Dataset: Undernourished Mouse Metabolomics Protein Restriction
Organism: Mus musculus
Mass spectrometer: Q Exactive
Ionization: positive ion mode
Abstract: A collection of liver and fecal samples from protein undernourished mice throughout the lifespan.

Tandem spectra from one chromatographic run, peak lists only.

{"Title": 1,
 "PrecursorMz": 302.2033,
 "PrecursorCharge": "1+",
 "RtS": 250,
 "mz_array": [72.0796,86.0950,132.0997,143.1155,159.0891,171.1100],
 "intensity_array": [3.7,100.0,11.3,65.6,2.3,25.3]}

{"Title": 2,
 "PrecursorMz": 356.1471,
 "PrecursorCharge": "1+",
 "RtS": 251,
 "mz_array": [59.0484,70.0639,137.0812,147.0657,148.0732,150.0889,162.0887,163.0964,176.1039,188.1038,192.1351,216.1347,234.1448,235.1484],
 "intensity_array": [7.1,2.4,3.4,3.0,16.0,4.4,2.6,2.5,10.9,6.2,13.6,12.8,100.0,2.6]}

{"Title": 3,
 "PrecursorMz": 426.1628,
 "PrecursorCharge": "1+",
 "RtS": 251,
 "mz_array": [70.0640,86.0948,106.0633,120.0787,136.0734,148.0732,164.0676,182.0783,205.0931,273.0858,273.1549,301.1494,302.0882,426.1606],
 "intensity_array": [18.9,9.6,28.1,18.1,17.5,100.0,13.0,10.4,13.7,55.1,18.3,52.3,19.5,51.7]}

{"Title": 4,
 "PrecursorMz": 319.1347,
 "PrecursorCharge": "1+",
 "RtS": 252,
 "mz_array": [69.0688,73.0272,81.0685,85.0269,86.0949,107.0838,113.0216,125.0941,141.0159,143.1041,148.0733,159.0261,159.0891,301.1471],
 "intensity_array": [10.9,11.3,36.9,26.3,9.0,28.2,13.5,100.0,12.5,29.7,7.3,8.2,9.4,8.9]}

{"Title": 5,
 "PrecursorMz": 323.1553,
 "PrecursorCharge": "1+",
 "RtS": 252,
 "mz_array": [79.0529,81.0686,96.0792,124.0737,136.0734,138.0892,164.0678,182.0781],
 "intensity_array": [2.3,2.5,7.0,41.8,53.2,2.1,100.0,85.2]}

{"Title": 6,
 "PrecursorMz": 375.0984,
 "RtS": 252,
 "mz_array": [61.0098,70.0639,85.0269,86.0949,87.0248,87.0983,116.0686,120.0787,133.0295,149.0685,188.0675,243.0755,281.0898,375.0969],
 "intensity_array": [25.3,7.2,5.8,27.5,30.2,4.3,11.2,6.9,65.1,23.0,5.9,32.6,7.6,100.0]}

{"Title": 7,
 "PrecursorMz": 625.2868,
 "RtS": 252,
 "mz_array": [70.0640,72.0795,86.0949,110.0693,120.0788,187.1045,207.1086,217.0932,217.1148,274.1135,292.1234,411.1949,439.1906,625.2823],
 "intensity_array": [100.0,4.5,13.8,4.7,98.8,76.6,4.3,11.3,4.0,6.7,7.2,18.7,10.1,5.3]}

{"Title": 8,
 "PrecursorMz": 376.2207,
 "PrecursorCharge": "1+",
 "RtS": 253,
 "mz_array": [70.0640,86.0949,104.0511,133.0295,150.0559,197.1040,199.1771,227.1713,263.1374,331.1592],
 "intensity_array": [5.3,100.0,2.5,3.8,6.9,2.9,31.4,22.7,6.6,4.8]}

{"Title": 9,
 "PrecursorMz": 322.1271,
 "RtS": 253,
 "mz_array": [81.0685,93.0684,107.0837,109.0630,109.0993,123.0782,123.1147,126.0198,127.0734,133.0990,151.1092,179.1037,304.1158,322.1262],
 "intensity_array": [29.5,10.7,26.2,14.7,8.6,7.1,14.0,28.7,10.2,20.6,100.0,87.5,32.2,12.0]}

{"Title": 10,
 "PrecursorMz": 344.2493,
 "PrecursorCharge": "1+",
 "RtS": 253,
 "mz_array": [55.0535,69.0688,72.0796,86.0949,132.0997,185.1617,199.1768,213.1561,227.1717,245.1815],
 "intensity_array": [4.3,3.1,59.6,100.0,2.2,42.5,3.4,30.0,2.7,4.1]}

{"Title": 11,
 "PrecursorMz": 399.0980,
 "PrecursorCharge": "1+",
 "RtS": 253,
 "mz_array": [61.0098,70.0640,75.0250,85.0270,86.0950,87.0248,104.9986,105.0353,124.0737,133.0296,135.0531,267.0750,275.1211,399.0970],
 "intensity_array": [28.7,26.0,3.7,7.9,11.1,45.7,4.4,4.9,4.1,81.2,10.3,43.1,4.2,100.0]}

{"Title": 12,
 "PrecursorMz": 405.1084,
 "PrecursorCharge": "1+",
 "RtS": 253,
 "mz_array": [61.0098,70.0639,72.0795,85.0270,86.0950,87.0249,104.9986,106.0632,110.0692,133.0295,161.0682,209.0717,273.0854,405.1072],
 "intensity_array": [25.2,12.1,3.6,6.2,8.8,33.1,3.7,5.6,4.8,66.2,20.6,4.9,32.8,100.0]}

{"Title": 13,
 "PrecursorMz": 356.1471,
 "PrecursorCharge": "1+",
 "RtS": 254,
 "mz_array": [59.0483,70.0640,124.0737,125.0818,137.0813,147.0654,148.0732,150.0885,176.1040,188.1040,192.1349,216.1346,234.1447,235.1488],
 "intensity_array": [6.5,6.0,4.5,3.4,3.0,2.5,14.9,4.0,10.3,4.8,13.1,12.1,100.0,3.1]}

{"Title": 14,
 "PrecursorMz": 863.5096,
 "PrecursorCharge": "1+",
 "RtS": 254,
 "mz_array": [70.0640,72.0796,84.0793,86.0949,130.0842,136.0735,147.1101,187.1043,199.1769,249.1553,277.1496,279.0926,392.1738,863.5076],
 "intensity_array": [8.8,20.4,11.4,100.0,6.3,54.5,7.2,8.5,5.8,18.2,6.5,8.8,13.2,57.3]}

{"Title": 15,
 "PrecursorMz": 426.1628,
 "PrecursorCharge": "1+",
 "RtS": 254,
 "mz_array": [70.0640,106.0633,120.0788,136.0735,148.0732,193.0936,205.0939,220.1172,273.0855,273.1543,301.0807,301.1493,302.0876,426.1608],
 "intensity_array": [8.0,30.7,16.3,8.3,100.0,8.5,11.7,8.0,54.5,16.8,10.9,45.1,23.4,54.1]}

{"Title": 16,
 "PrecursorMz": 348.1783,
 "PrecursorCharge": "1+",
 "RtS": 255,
 "mz_array": [71.0479,81.0685,88.0378,93.0683,95.0838,107.0837,109.0994,121.0991,125.0939,126.0198,137.0938,205.1553,223.1652,348.1772],
 "intensity_array": [31.5,18.9,16.2,23.1,17.9,36.1,26.2,19.6,18.4,24.4,33.1,33.7,100.0,80.5]}

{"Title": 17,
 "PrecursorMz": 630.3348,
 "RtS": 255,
 "mz_array": [70.0640,72.0796,84.0430,86.0949,110.0693,143.1156,159.0739,173.1250,183.1462,187.0690,211.1403,428.2063,429.2627,499.2427],
 "intensity_array": [100.0,16.7,10.0,62.3,8.1,7.2,11.3,9.8,17.0,10.5,10.1,7.8,27.2,8.0]}

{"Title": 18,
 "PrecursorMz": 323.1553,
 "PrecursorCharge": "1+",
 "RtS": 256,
 "mz_array": [79.0528,81.0686,93.0682,96.0791,124.0737,136.0735,138.0887,151.1091,152.1127,164.0678,180.1071,182.0781],
 "intensity_array": [2.8,3.6,2.2,5.9,48.1,50.8,2.1,2.1,3.3,100.0,2.3,86.0]}

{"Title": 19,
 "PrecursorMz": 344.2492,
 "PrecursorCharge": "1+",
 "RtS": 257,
 "mz_array": [55.0535,72.0795,86.0949,132.0997,185.1618,199.1768,213.1560,227.1722,245.1818],
 "intensity_array": [5.3,66.2,100.0,2.7,44.4,4.8,33.8,2.9,6.9]}

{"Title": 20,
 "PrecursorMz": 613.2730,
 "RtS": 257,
 "mz_array": [70.0639,72.0796,86.0950,126.0199,199.1448,208.0603,209.1286,227.1394,319.2362,337.2465,462.2590,480.2691,498.2793,516.2892],
 "intensity_array": [34.1,11.8,20.6,68.0,11.1,13.7,23.5,17.0,17.7,39.3,100.0,57.2,50.6,22.0]}

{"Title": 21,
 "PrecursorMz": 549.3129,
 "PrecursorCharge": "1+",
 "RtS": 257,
 "mz_array": [70.0640,72.0796,86.0949,108.0097,120.0788,126.0198,145.0982,159.1140,208.0606,335.2309,353.2421,460.2437,478.2538,496.2640],
 "intensity_array": [11.4,7.6,14.7,7.5,6.4,100.0,6.7,6.2,6.4,12.9,9.5,18.2,35.6,42.7]}

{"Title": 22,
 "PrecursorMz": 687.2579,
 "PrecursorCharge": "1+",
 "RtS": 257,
 "mz_array": [70.0640,86.0950,136.0734,164.0678,180.0987,211.1195,225.1342,343.1591,438.1931,464.2083,466.2262,563.2767,589.2913,687.2567],
 "intensity_array": [11.0,11.3,25.3,23.1,7.9,9.0,7.5,100.0,7.6,8.6,17.5,13.3,40.1,37.2]}

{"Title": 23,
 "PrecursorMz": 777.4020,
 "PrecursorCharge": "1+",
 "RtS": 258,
 "mz_array": [70.0639,72.0796,84.0429,86.0949,101.0693,102.0532,120.0788,129.0638,173.0893,191.1146,201.0832,219.1090,547.2418,660.3218],
 "intensity_array": [11.0,11.6,36.0,20.4,18.0,14.1,100.0,14.3,10.4,41.2,14.0,25.9,9.9,14.9]}

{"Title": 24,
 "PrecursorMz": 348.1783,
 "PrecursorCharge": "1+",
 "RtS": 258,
 "mz_array": [71.0478,81.0684,93.0682,107.0838,109.0994,121.0990,126.0198,137.0937,162.0885,190.1191,205.1552,223.1653,266.1163,348.1773],
 "intensity_array": [27.1,26.8,22.7,35.7,21.8,19.3,29.5,29.9,28.9,43.0,37.3,100.0,32.3,91.4]}

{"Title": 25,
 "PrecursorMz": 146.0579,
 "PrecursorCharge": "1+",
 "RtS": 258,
 "mz_array": [91.0527,117.0554,118.0631,123.9623,146.0576],
 "intensity_array": [10.9,2.7,100.0,5.6,33.2]}

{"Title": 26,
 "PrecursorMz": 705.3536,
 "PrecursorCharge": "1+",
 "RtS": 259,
 "mz_array": [70.0640,72.0796,86.0950,104.0512,110.0695,120.0785,136.0734,169.1308,197.1252,279.1287,328.1631,399.2356,427.2297,705.3539],
 "intensity_array": [100.0,8.3,9.3,4.1,4.6,4.3,6.8,48.7,44.1,12.7,25.9,10.0,31.6,7.8]}

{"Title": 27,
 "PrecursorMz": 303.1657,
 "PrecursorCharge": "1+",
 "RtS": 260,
 "mz_array": [79.0527,81.0684,86.0950,96.0792,102.0532,120.0788,121.0866,124.0737,138.0891,143.1155,180.0989,229.1294,257.1241,303.1645],
 "intensity_array": [2.6,3.2,9.3,6.7,2.3,8.4,5.5,31.4,9.5,2.7,100.0,3.0,10.3,7.5]}

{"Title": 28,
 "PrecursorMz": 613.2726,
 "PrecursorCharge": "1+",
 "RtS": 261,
 "mz_array": [70.0640,126.0199,136.0735,138.0891,164.0679,209.1292,227.1393,307.1596,319.2361,337.2460,462.2593,480.2693,498.2798,516.2882],
 "intensity_array": [21.8,69.6,17.2,22.5,44.9,20.1,15.6,22.4,17.5,34.0,100.0,63.1,49.3,19.8]}

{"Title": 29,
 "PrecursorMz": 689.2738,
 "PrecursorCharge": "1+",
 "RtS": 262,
 "mz_array": [70.0640,86.0949,136.0734,164.0678,211.1192,212.1275,225.1340,271.1389,285.1548,343.1591,344.1668,565.2926,591.3077,689.2719],
 "intensity_array": [15.3,14.4,18.9,14.1,11.1,9.1,8.8,8.5,36.9,62.4,100.0,10.2,17.4,72.5]}

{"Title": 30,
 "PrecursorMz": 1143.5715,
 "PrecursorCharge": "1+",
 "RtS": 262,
 "mz_array": [70.0640,72.0795,84.0429,86.0949,102.0532,127.0844,155.0788,186.1206,197.1250,256.1246,284.1190,369.2065,397.2008,930.4605],
 "intensity_array": [100.0,22.5,6.9,25.3,11.0,25.9,59.9,7.1,6.3,10.7,46.0,6.9,11.4,9.4]}

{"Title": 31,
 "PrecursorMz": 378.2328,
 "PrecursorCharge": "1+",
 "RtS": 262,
 "mz_array": [55.0536,70.0639,72.0795,81.0685,86.0949,120.0788,126.0198,166.0835,185.1618,213.1561,219.1463,233.1613,261.1554,279.1648],
 "intensity_array": [7.1,4.3,63.5,3.9,100.0,86.1,6.1,3.9,30.2,20.2,7.7,25.5,11.8,5.4]}

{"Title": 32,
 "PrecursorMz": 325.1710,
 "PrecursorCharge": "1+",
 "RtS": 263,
 "mz_array": [55.0536,69.0687,83.0841,91.0528,111.0423,124.0737,126.0198,126.0891,136.0735,160.0727,164.0678,182.0781,182.1138,279.1401],
 "intensity_array": [8.6,2.2,10.7,2.2,2.6,2.5,7.7,12.6,61.2,3.9,100.0,67.9,2.7,5.1]}

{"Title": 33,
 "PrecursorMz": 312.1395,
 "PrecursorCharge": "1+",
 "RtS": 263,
 "mz_array": [96.0792,110.0582,124.0737,125.0815,126.0893,138.0890,166.0835,194.1143,206.1138,234.1085,248.1246,276.1179,294.1284,312.1386],
 "intensity_array": [10.3,9.9,100.0,2.9,4.4,22.9,21.7,2.9,5.1,9.2,3.0,8.9,26.5,27.2]}

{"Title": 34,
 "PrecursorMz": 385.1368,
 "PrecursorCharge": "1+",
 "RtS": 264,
 "mz_array": [96.0791,120.0787,121.0866,124.0736,138.0890,162.0884,180.0988,303.1649],
 "intensity_array": [5.0,6.7,3.5,26.2,7.8,3.1,100.0,38.5]}

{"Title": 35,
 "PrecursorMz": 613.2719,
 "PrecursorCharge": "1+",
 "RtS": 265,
 "mz_array": [70.0639,86.0949,126.0198,157.0981,199.1448,208.0606,209.1286,227.1385,319.2355,337.2460,462.2586,480.2691,498.2796,516.2899],
 "intensity_array": [23.6,14.0,65.9,14.7,14.7,15.3,20.0,14.2,18.8,33.9,100.0,59.0,44.2,19.3]}

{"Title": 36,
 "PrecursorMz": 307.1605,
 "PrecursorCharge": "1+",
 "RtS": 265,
 "mz_array": [81.0684,96.0791,124.0736,126.0893,136.0734,138.0890,152.0680,164.0677,166.0835,170.0784,182.0781,184.0937,289.1489,307.1589],
 "intensity_array": [3.8,10.3,71.0,7.1,55.4,45.3,11.0,100.0,23.8,3.7,32.9,19.5,4.8,4.5]}

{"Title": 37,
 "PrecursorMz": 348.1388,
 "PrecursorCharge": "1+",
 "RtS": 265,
 "mz_array": [67.0531,81.0684,107.0473,107.0838,173.0569,207.0771,221.0921,223.1652,225.0873,249.0866,267.0971,277.0804,295.0913,313.1011],
 "intensity_array": [3.3,3.3,7.3,3.5,3.4,5.6,13.6,3.9,13.5,19.8,38.5,7.1,100.0,16.4]}

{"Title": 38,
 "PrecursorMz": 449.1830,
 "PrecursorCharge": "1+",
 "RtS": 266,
 "mz_array": [72.0796,86.0949,101.0216,120.0786,124.0736,162.0885,180.0990,188.1036,206.0775,216.0982,244.0924,262.1025,290.0969,308.1072],
 "intensity_array": [10.8,6.5,6.0,7.0,15.9,16.9,8.1,5.9,6.2,37.5,15.3,20.1,17.5,100.0]}

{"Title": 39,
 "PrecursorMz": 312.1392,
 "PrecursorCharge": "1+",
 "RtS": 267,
 "mz_array": [96.0791,101.0216,110.0582,124.0736,125.0812,126.0892,138.0890,166.0834,206.1142,234.1083,248.1236,276.1180,294.1282,312.1385],
 "intensity_array": [9.2,2.7,9.1,100.0,3.0,4.4,24.2,22.9,5.8,9.1,4.0,9.7,21.6,34.3]}

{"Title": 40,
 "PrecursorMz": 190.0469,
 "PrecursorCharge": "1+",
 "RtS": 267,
 "mz_array": [116.0475,144.0419,162.0522,190.0466],
 "intensity_array": [10.5,15.1,100.0,58.8]}

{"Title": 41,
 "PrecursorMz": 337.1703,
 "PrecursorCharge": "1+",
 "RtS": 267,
 "mz_array": [96.0790,124.0736,136.0734,164.0677,182.0781],
 "intensity_array": [2.8,14.8,49.5,100.0,87.1]}

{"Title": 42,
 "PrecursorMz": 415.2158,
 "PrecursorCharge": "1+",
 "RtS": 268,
 "mz_array": [70.0640,72.0795,86.0949,107.0473,137.0574,149.0571,179.0672,219.1452,220.1293,237.1555,249.1557,250.1393,267.1655,415.2151],
 "intensity_array": [5.9,100.0,8.6,62.8,84.3,10.4,11.7,3.1,62.7,38.4,3.1,46.6,37.0,68.5]}

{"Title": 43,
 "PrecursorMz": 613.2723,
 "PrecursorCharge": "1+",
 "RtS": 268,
 "mz_array": [70.0640,126.0198,159.1141,199.1446,208.0605,209.1288,213.1603,227.1393,319.2362,337.2463,462.2590,480.2689,498.2794,516.2889],
 "intensity_array": [14.4,73.4,14.5,11.6,11.6,18.0,11.5,14.2,16.8,34.3,100.0,62.6,34.9,16.6]}

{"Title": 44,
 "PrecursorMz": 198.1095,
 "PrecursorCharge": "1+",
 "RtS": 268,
 "mz_array": [93.0685,96.0791,110.0582,124.0736,138.0891,166.0835,180.0983,198.1091],
 "intensity_array": [2.8,10.7,16.5,100.0,22.8,9.9,2.2,47.5]}

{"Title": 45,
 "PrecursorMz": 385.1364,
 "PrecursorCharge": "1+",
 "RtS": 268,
 "mz_array": [96.0791,120.0786,121.0865,124.0736,138.0889,162.0886,180.0988,303.1650],
 "intensity_array": [2.3,5.8,2.9,26.9,6.7,2.7,100.0,36.5]}

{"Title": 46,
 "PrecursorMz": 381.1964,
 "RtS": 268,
 "mz_array": [102.0531,120.0791,124.0734,133.0293,136.0731,138.0527,153.0758,168.0990,176.0710,180.0625,190.0830,212.0880,331.1589,349.1695],
 "intensity_array": [3.5,4.1,3.2,3.1,3.5,4.5,13.6,100.0,8.6,3.4,10.7,12.5,3.7,7.9]}

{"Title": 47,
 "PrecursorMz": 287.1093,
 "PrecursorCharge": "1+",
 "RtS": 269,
 "mz_array": [103.0525,107.0475,121.0628,122.0663,130.0633,157.0734,175.0836,184.0841,186.0992,230.0884,255.0831,257.0993,273.0934,287.1094],
 "intensity_array": [2.7,3.0,9.3,2.6,5.1,47.3,100.0,6.7,6.3,40.8,23.1,6.2,13.7,3.4]}

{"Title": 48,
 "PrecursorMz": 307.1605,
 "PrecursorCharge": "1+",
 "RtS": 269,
 "mz_array": [79.0529,96.0791,124.0736,126.0892,136.0734,138.0890,152.0679,164.0678,166.0834,170.0778,182.0781,184.0939,289.1483,307.1593],
 "intensity_array": [3.5,7.5,64.9,8.2,51.0,39.2,9.0,100.0,22.0,3.7,34.4,12.8,5.3,4.3]}

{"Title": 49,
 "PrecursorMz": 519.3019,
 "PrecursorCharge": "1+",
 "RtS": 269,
 "mz_array": [81.0685,95.0838,105.0682,121.0992,126.0198,133.0990,147.1142,159.1141,161.1297,281.2211,323.2312,448.2433,466.2539,484.2639],
 "intensity_array": [8.6,11.6,8.3,9.1,60.0,9.5,8.3,12.2,8.9,15.5,21.2,22.8,100.0,11.7]}

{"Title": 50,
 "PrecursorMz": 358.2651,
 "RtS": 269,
 "mz_array": [55.0536,69.0686,72.0795,83.0840,86.0949,126.0200,126.0893,137.0574,199.1772,212.1246,227.1714,245.1814],
 "intensity_array": [5.8,3.2,3.2,11.0,100.0,2.1,17.4,6.1,29.4,3.0,19.6,5.6]}

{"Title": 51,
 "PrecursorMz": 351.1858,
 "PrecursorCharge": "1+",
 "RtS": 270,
 "mz_array": [81.0686,96.0792,123.1147,124.0737,124.1181,136.0734,150.0888,164.0676,166.0835,168.0991,178.0833,190.0828,210.1088,228.1191],
 "intensity_array": [25.7,20.2,23.3,100.0,21.3,45.2,21.2,18.1,16.6,69.5,39.7,12.3,69.3,39.5]}

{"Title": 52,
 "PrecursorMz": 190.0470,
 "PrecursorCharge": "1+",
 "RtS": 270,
 "mz_array": [116.0476,144.0420,162.0522,190.0466],
 "intensity_array": [9.5,14.6,100.0,61.9]}

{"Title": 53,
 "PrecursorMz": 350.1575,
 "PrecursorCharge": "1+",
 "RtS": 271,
 "mz_array": [57.0327,67.0532,81.0685,95.0839,123.1148,126.0198,151.1092,169.1193,187.1297,207.1345,208.0240,225.1445,226.0336,332.1463],
 "intensity_array": [4.2,8.2,53.0,4.1,100.0,11.2,13.8,5.5,12.8,3.9,2.6,37.2,2.5,3.4]}

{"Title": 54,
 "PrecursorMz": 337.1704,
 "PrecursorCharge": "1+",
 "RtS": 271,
 "mz_array": [81.0684,86.0586,96.0792,124.0737,136.0735,164.0678,182.0782,214.1039],
 "intensity_array": [2.2,2.2,4.5,21.8,55.5,100.0,90.3,4.3]}

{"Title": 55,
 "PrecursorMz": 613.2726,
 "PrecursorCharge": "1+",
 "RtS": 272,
 "mz_array": [126.0199,157.0985,159.1143,199.1449,208.0602,209.1289,213.1601,227.1393,319.2364,337.2464,462.2592,480.2687,498.2795,516.2891],
 "intensity_array": [77.4,10.6,12.5,13.2,12.9,15.8,11.5,14.3,16.2,33.2,100.0,64.4,35.4,13.6]}

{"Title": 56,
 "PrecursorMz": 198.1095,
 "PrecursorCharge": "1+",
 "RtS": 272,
 "mz_array": [93.0684,95.0840,96.0793,110.0583,121.0631,124.0737,138.0891,166.0835,198.1091],
 "intensity_array": [2.6,2.6,5.8,6.8,2.1,100.0,20.3,8.7,41.2]}

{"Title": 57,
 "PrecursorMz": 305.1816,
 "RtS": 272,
 "mz_array": [120.0789,122.0580,124.0737,136.0735,138.0891,164.0679,180.0989,200.1037,214.1193,217.1299,242.1135,245.1242,259.1385,287.1342],
 "intensity_array": [8.7,9.0,9.4,21.3,18.0,12.5,100.0,23.6,9.2,19.7,9.0,71.6,7.7,98.1]}

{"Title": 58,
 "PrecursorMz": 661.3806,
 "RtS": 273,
 "mz_array": [70.0640,72.0795,86.0949,110.0693,120.0788,157.0946,185.0889,187.1048,215.1353,233.1608,261.1549,302.1660,360.2215,447.2516],
 "intensity_array": [100.0,28.7,45.0,10.1,94.8,12.2,6.7,6.6,65.0,28.2,17.8,23.9,6.4,16.6]}

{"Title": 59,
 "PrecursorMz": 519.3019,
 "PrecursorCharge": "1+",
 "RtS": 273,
 "mz_array": [95.0839,105.0681,107.0836,119.0835,121.0991,126.0199,133.0989,159.1140,281.2211,323.2310,341.2410,448.2437,466.2540,484.2643],
 "intensity_array": [12.7,8.8,9.6,8.5,8.7,61.7,10.2,10.7,15.0,20.5,9.1,23.9,100.0,15.1]}

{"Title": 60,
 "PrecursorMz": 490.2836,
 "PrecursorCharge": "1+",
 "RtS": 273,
 "mz_array": [72.0796,89.1060,137.0574,179.0673,249.1554,250.1394,267.1656,445.2254],
 "intensity_array": [71.8,2.6,100.0,15.4,4.2,64.5,35.4,92.6]}
